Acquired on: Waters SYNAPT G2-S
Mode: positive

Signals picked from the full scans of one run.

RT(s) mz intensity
847 277.887 1.9e2
847 156.993 1.8e2
847 289.335 1.6e2
851 385.832 3.1e2
851 373.811 2.4e2
851 261.895 2.0e2
851 379.825 1.5e2
851 342.184 1.3e2
855 219.899 6.7e2
855 193.931 4.9e2
855 199.943 4.1e2
855 173.983 4.0e2
855 252.897 3.9e2
855 223.960 3.0e2
855 153.920 2.1e2
858 276.878 3.1e2
858 337.862 2.7e2
858 170.930 2.4e2
863 194.939 3.6e2
863 238.936 3.1e2
863 312.843 2.8e2
863 185.926 2.7e2
863 242.380 2.0e2
863 229.900 1.4e2
866 250.953 6.9e2
866 228.884 3.7e2
866 263.861 1.9e2
866 359.841 1.7e2
871 385.843 4.4e2
871 309.179 2.3e2
871 361.817 2.2e2
874 114.959 1.7e2
879 389.815 5.6e2
879 229.155 3.2e2
882 169.934 4.0e2
